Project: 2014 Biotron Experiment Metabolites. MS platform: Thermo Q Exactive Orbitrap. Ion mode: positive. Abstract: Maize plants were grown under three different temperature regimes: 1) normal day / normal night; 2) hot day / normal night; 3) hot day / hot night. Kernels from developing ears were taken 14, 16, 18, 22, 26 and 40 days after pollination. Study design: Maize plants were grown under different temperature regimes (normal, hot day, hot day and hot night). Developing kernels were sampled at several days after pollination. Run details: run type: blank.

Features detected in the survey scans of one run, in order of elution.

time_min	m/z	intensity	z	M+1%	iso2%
0.21	202.1438	5.7e4	-	-	-
0.21	141.0297	4.6e4	-	-	-
0.21	273.9548	4.2e4	-	-	-
0.21	107.0498	3.9e4	-	-	-
0.21	100.0335	2.3e5	-	-	-
0.21	204.9670	1.0e5	-	-	-
0.21	148.0394	7.3e4	-	-	-
0.21	183.1383	6.1e4	-	-	-
0.21	169.0460	5.2e4	-	-	-
0.22	199.9968	9.0e4	-	-	-
0.22	116.0348	6.1e4	-	-	-
0.22	107.0708	5.3e4	-	-	-
0.22	174.0765	4.7e4	-	-	-
0.22	139.1119	2.1e5	-	-	-
0.22	171.1382	1.9e5	-	-	-
0.22	153.1276	1.2e5	-	-	-
0.22	95.0498	8.2e4	-	-	-
0.22	151.0968	6.7e4	-	-	-
0.22	157.1590	5.3e4	-	-	-
0.22	137.1328	4.0e4	-	-	-
0.23	108.5370	3.2e5	-	-	-
0.23	117.0551	2.8e5	-	-	-
0.23	123.1173	9.1e4	-	-	-
0.23	164.0298	8.0e4	-	-	-
0.23	202.9961	6.6e4	-	-	-
0.23	100.1128	4.0e4	-	-	-
0.23	227.0145	4.0e4	-	-	-
0.23	141.0548	2.6e5	-	-	-
0.23	120.0241	2.4e5	-	-	-
0.23	130.0502	1.9e5	-	-	-
0.23	148.0187	1.8e5	-	-	-
0.23	195.9685	1.2e5	-	-	-
0.23	107.0861	4.7e4	-	-	-
0.23	147.0652	4.6e4	-	-	-
0.23	116.0025	4.4e4	-	-	-
0.23	289.9267	4.2e4	-	-	-
0.24	96.0032	5.0e4	-	-	-
0.25	138.0553	1.3e5	-	-	-
0.25	125.0237	1.1e5	-	-	-
0.25	89.0605	7.0e4	-	-	-
0.25	142.0946	4.5e4	-	-	-
0.25	171.1745	4.5e4	-	-	-
0.25	145.0497	9.6e4	-	-	-
0.25	223.9634	5.9e4	-	-	-
0.25	131.1070	4.9e4	-	-	-
0.26	159.1018	1.0e5	-	-	-
0.26	165.0882	4.7e4	-	-	-
0.26	105.1109	4.1e4	-	-	-
0.27	115.0579	6.5e4	-	-	-
0.27	169.1589	5.2e4	-	-	-
0.27	131.0817	4.0e4	-	-	-
0.28	97.0291	4.9e5	-	-	-
0.28	129.0550	3.8e5	-	-	-
0.28	181.9930	6.9e4	-	-	-
0.28	146.1178	4.8e4	-	-	-
0.28	172.0605	4.8e4	-	-	-
0.28	199.1331	4.5e4	-	-	-
0.28	214.9177	4.4e4	-	-	-
0.28	101.0240	4.1e4	-	-	-
0.28	114.0303	2.3e5	-	-	-
0.28	98.0244	5.3e4	-	-	-
0.28	126.0155	4.1e4	-	-	-
0.29	116.0531	6.1e4	-	-	-
0.29	115.0395	2.2e5	-	-	-
0.29	173.0815	6.8e4	-	-	-
0.29	143.9774	6.4e4	-	-	-
0.29	155.0342	5.3e4	-	-	-
0.29	239.9354	4.0e4	-	-	-
0.30	104.5239	8.6e4	-	-	-
0.30	121.0394	6.4e4	-	-	-
0.30	103.0760	5.5e4	-	-	-
0.31	91.0281	2.2e5	-	-	-
0.31	125.0349	1.0e5	-	-	-
0.31	203.0339	8.7e4	-	-	-
0.31	176.0135	1.1e5	-	-	-
0.31	128.0345	8.5e4	-	-	-
0.31	166.0292	5.8e4	-	-	-
0.31	138.0344	5.8e4	-	-	-
0.31	135.0444	4.2e4	-	-	-
0.32	138.0553	1.1e5	-	-	-
0.32	103.0395	1.1e5	-	-	-
0.32	117.0218	8.8e4	-	-	-
0.32	173.1175	5.7e4	-	-	-
0.32	73.0293	4.1e4	-	-	-
0.32	120.0771	1.0e5	-	-	-
0.32	155.9976	4.3e4	-	-	-
0.33	131.0455	6.5e4	-	-	-
0.33	81.0158	4.7e4	-	-	-
0.33	90.0202	4.4e4	-	-	-
0.33	197.1538	4.1e4	-	-	-
0.33	139.0392	1.4e5	-	-	-
0.33	127.0868	8.0e4	-	-	-
0.33	136.0755	7.6e4	-	-	-
0.33	195.9773	4.2e4	-	-	-
0.33	213.9788	4.1e4	-	-	-
0.34	121.0401	6.2e4	-	-	-
0.34	159.9886	5.9e4	-	-	-
0.34	100.0593	5.4e4	-	-	-
0.35	157.0499	2.1e5	-	-	-
0.35	173.9850	6.0e4	-	-	-
0.36	112.0511	1.7e5	-	-	-
0.36	136.0759	7.3e4	-	-	-
0.38	156.0425	1.8e5	-	-	-
0.38	138.0553	9.6e4	-	-	-
0.38	175.0604	5.2e4	-	-	-
0.38	143.0452	4.1e4	-	-	-
0.39	127.0867	8.0e4	-	-	-
0.39	136.0760	7.0e4	-	-	-
0.41	168.0248	1.3e5	-	-	-
0.41	100.0512	9.0e4	-	-	-
0.41	109.0290	4.6e4	-	-	-
0.42	177.9800	3.7e5	-	-	-
0.44	102.0213	8.6e4	-	-	-
0.44	100.9321	4.3e4	-	-	-
0.44	81.0156	3.9e4	-	-	-
0.44	79.5203	7.0e4	-	-	-
0.45	157.0864	2.0e5	-	-	-
0.47	157.9931	2.9e5	-	-	-
0.48	81.0160	4.3e4	-	-	-
0.50	138.0553	9.9e4	-	-	-
0.50	101.0239	4.3e4	-	-	-
0.52	114.0303	1.6e5	-	-	-
0.52	92.5241	6.9e4	-	-	-
0.52	250.9392	4.4e4	-	-	-
0.53	140.9822	1.1e5	-	-	-
0.53	145.9541	5.8e4	-	-	-
0.53	149.9406	5.0e4	-	-	-
0.54	141.0140	5.8e4	-	-	-
0.54	160.9696	5.6e4	-	-	-
0.56	142.9621	6.2e4	-	-	-
0.56	93.0160	7.6e4	-	-	-
0.56	102.5361	4.0e4	-	-	-
0.57	177.9571	4.3e4	-	-	-
0.57	140.0299	1.3e5	-	-	-
0.57	142.0257	8.7e4	-	-	-
0.57	88.5256	8.6e4	-	-	-
0.59	154.9934	7.5e4	-	-	-
0.59	170.9734	6.9e4	-	-	-
0.59	91.0281	1.6e5	-	-	-
0.59	139.0504	7.1e4	-	-	-
0.60	126.9985	4.7e5	-	-	-
0.60	218.9578	5.5e4	-	-	-
0.62	99.0040	3.2e5	-	-	-
0.62	138.9863	1.3e5	-	-	-
0.62	158.9771	7.2e4	-	-	-
0.62	210.9505	5.3e4	-	-	-
0.62	107.9511	4.7e4	-	-	-
0.62	118.9635	4.0e4	-	-	-
0.63	194.9438	7.9e4	-	-	-
0.64	167.9774	2.3e5	-	-	-
0.64	98.9561	4.4e4	-	-	-
0.65	112.0511	1.3e5	-	-	-
0.65	118.9623	7.8e4	-	-	-
0.65	125.9614	6.8e4	-	-	-
0.65	160.1809	4.8e5	1	8	-
0.65	113.0238	4.1e5	-	-	-
0.65	144.9613	3.2e5	-	-	-
0.65	100.9996	1.8e5	-	-	-
0.65	135.9456	1.8e5	-	-	-
0.65	134.9873	9.9e4	-	-	-
0.65	138.0554	8.8e4	-	-	-
0.65	117.9665	7.8e4	-	-	-
0.65	217.9595	5.6e4	-	-	-
0.65	196.9328	5.4e4	-	-	-
0.66	174.9852	4.1e4	-	-	-
0.66	110.0093	4.2e5	1	11	15
0.66	132.9986	3.1e5	1	11	15
0.66	151.0092	3.1e5	1	15	16
0.66	124.0154	3.0e5	-	-	-
0.66	129.0204	2.7e5	-	-	-
0.66	86.9934	2.3e5	-	-	-
0.66	169.0459	2.2e5	-	-	-
0.66	174.0249	1.4e5	-	-	-
0.66	156.0142	1.3e5	-	-	-
0.66	148.0275	1.0e5	-	-	-
0.66	164.0407	7.1e4	-	-	-
0.66	132.0145	6.9e4	-	-	-
0.66	82.5379	5.4e4	-	-	-
0.66	202.9803	5.3e4	-	-	-
0.66	114.9882	4.7e4	-	-	-
0.66	190.9793	4.2e4	-	-	-
0.66	88.9910	3.9e4	-	-	-
0.67	123.0143	4.4e5	-	-	-
0.67	98.9849	3.5e5	-	-	-
0.67	91.0282	1.6e5	-	-	-
0.67	81.5213	1.2e5	-	-	-
0.67	97.0083	9.2e4	-	-	-
0.67	115.9705	9.2e4	-	-	-
0.67	125.0119	7.1e4	-	-	-
0.67	144.9477	6.5e4	-	-	-
0.67	169.9606	4.6e4	-	-	-
0.67	187.0565	4.4e4	-	-	-
0.67	207.9857	4.2e4	-	-	-
0.67	117.9461	4.0e4	-	-	-
0.67	135.9566	4.0e4	-	-	-
0.67	188.9786	4.0e4	-	-	-
0.68	164.9483	3.7e5	-	-	-
0.68	200.9724	2.4e5	-	-	-
0.68	157.9742	1.8e5	-	-	-
0.68	152.9978	1.7e5	-	-	-
